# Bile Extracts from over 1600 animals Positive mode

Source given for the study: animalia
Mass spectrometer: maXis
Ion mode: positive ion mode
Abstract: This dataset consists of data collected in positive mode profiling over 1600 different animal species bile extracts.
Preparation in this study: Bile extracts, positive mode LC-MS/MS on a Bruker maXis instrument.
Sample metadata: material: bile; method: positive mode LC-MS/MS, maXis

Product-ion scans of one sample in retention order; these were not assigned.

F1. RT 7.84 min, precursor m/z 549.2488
144.0826  36; 184.0722  39; 216.9241  41; 434.2404  46; 448.2427  30; 461.2066  41; 462.2264  47; 464.2242  35; 477.2701  77; 479.2794  34; 487.2775  38; 489.2345  64; 490.2014  58; 494.2231  58; 503.2392  150; 504.2501  93; 507.1599  33; 521.2474  61; 522.2690  33; 523.2532  74; 534.2185  34; 547.3950  45; 549.2454  999

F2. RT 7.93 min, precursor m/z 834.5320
146.9833  187; 184.0701  999; 185.0788  115; 200.9587  83; 207.9952  57; 226.9458  85; 259.0144  45; 304.0836  50; 305.0484  50; 318.1196  84; 422.9321  57; 523.3801  47; 525.2926  44; 525.3607  73; 526.3450  46; 565.3843  48; 605.4196  58; 633.4409  89; 647.3605  44; 649.3436  76; 650.3303  58; 651.4610  78; 652.5439  46; 652.5917  73; 653.4794  153; 653.6229  51; 654.6041  69; 655.4636  63; 689.4062  54; 697.5302  62; 708.3180  49; 708.4110  64; 775.4343  89; 776.5994  59; 777.6119  51; 778.5831  59

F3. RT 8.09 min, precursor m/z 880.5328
168.9584  70; 184.0754  388; 185.0703  70; 226.9414  75; 388.1891  109; 437.2038  999; 438.2003  223; 439.1350  69; 500.3219  69; 501.3119  69; 501.3508  99; 600.3643  90; 611.4714  81; 625.3463  290; 626.3286  90; 626.3743  107; 629.4774  112; 665.3727  73; 666.3832  75; 675.3471  76; 683.4600  91; 684.3700  100; 684.4211  211; 685.4253  102; 715.4414  96; 724.3936  82; 724.4589  156; 725.4584  82; 735.4565  79; 753.4810  112; 755.4782  94; 796.5059  70; 796.5737  90; 812.5276  274; 813.5311  174; 814.5332  78

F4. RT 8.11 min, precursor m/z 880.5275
146.9806  225; 184.0683  350; 198.9808  107; 200.9502  124; 262.0781  97; 304.0924  95; 318.0997  79; 336.9309  85; 373.2316  104; 376.1048  82; 388.1756  104; 437.2037  999; 438.2083  260; 497.2137  101; 500.2927  96; 501.3234  131; 501.3584  145; 540.3074  146; 541.3935  93; 611.4681  127; 613.4438  110; 625.2933  100; 625.3463  246; 626.3381  206; 629.4912  176; 665.3751  145; 684.2767  82; 684.4111  136; 724.4507  114; 725.4620  75; 753.4592  87; 796.5219  97; 812.4589  77; 812.5134  219; 813.5506  89; 814.4337  87

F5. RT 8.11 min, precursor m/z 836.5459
125.0039  43; 135.1210  41; 146.9847  139; 158.9642  36; 184.0732  999; 185.0816  50; 226.9412  36; 304.0799  63; 318.0969  37; 362.9275  41; 455.1580  34; 483.3322  35; 500.3132  38; 524.3920  48; 565.3649  63; 572.3276  33; 607.3387  74; 613.4849  46; 637.4702  40; 648.3835  42; 653.4756  52; 654.4866  44; 654.6155  37; 655.4872  42; 667.4110  45; 689.3827  87; 690.3826  56; 708.4356  42; 748.4698  74; 749.4608  34; 750.4632  100; 776.5800  56; 777.4590  37; 777.5789  44; 778.4660  43; 778.5972  49

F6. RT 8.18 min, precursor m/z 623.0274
135.0036  52; 204.9724  47; 226.9496  72; 245.9402  73; 252.9353  44; 265.9482  46; 274.9323  51; 287.9303  46; 287.9478  58; 290.9286  93; 291.9411  110; 311.9447  72; 329.9587  93; 331.9542  193; 333.9545  79; 334.9236  51; 351.9651  132; 352.9458  46; 353.9528  61; 354.9434  48; 393.9698  429; 411.9841  50; 413.9719  272; 414.9766  54; 415.9754  195; 416.9462  59; 455.9858  225; 475.9938  248; 477.9890  445; 478.9926  59; 539.8947  47; 540.0064  907; 541.0054  178; 558.0140  372; 559.0153  65; 623.0294  999

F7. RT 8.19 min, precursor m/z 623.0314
226.9499  89; 247.9373  50; 269.9373  46; 288.9290  60; 289.9412  73; 290.9269  90; 292.9235  55; 310.9933  58; 331.9493  158; 333.9406  58; 351.9655  248; 352.9551  85; 353.9597  79; 373.9578  45; 393.9059  68; 393.9661  286; 395.9657  108; 411.9842  68; 413.9751  221; 414.9765  69; 415.9682  179; 455.9812  188; 456.9974  50; 457.9761  61; 475.9362  53; 475.9952  162; 476.9785  59; 477.9895  457; 519.9897  60; 539.9241  93; 540.0073  999; 540.8983  49; 541.0067  141; 558.0157  466; 559.0204  93; 623.0271  907

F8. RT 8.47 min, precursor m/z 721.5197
135.0061  7; 146.9794  11; 174.9551  8; 184.0734  51; 185.0783  11; 200.9531  15; 226.9474  28; 227.9533  8; 242.9239  7; 242.9453  12; 243.1092  8; 244.9731  11; 245.1360  6; 252.8777  9; 310.9219  19; 312.9556  8; 320.8531  10; 329.2338  7; 331.1705  11; 375.1894  7; 378.9202  27; 542.4918  8; 577.5308  7; 664.4503  7; 721.5198  999

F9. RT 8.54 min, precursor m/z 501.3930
135.0114  43; 158.9633  360; 184.8851  155; 185.8928  46; 200.9540  44; 226.9537  129; 249.1136  137; 252.8692  86; 501.3905  999

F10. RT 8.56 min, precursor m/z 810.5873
146.9832  175; 184.0737  999; 185.0745  51; 200.9509  77; 501.3574  68; 613.4866  31; 625.3522  87; 626.5776  62; 627.5173  55; 750.5690  56; 751.4885  35; 810.5871  105

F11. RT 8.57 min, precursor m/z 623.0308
125.9910  53; 158.9606  59; 200.9505  100; 216.9152  84; 226.9545  105; 247.9308  67; 266.9424  47; 268.9932  55; 269.9170  59; 287.9505  65; 289.9402  110; 309.9516  62; 331.9537  65; 351.9662  81; 352.9536  60; 353.9541  89; 373.9350  53; 373.9674  67; 391.9723  46; 393.9514  140; 394.9800  73; 411.9819  60; 413.9726  154; 414.9768  55; 415.9681  138; 416.9610  46; 455.9799  206; 457.9885  73; 475.9967  258; 477.9846  366; 478.9913  123; 540.0064  999; 541.0086  100; 558.0046  249; 602.0195  82; 623.0333  811

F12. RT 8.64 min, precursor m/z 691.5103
142.9368  38; 158.9648  182; 184.0307  67; 184.0743  999; 184.8828  39; 200.9553  114; 216.8822  42; 216.9240  315; 226.9006  59; 226.9493  260; 285.0049  43; 289.9359  36; 294.8576  50; 309.2727  62; 336.9293  46; 352.8970  87; 691.5133  765
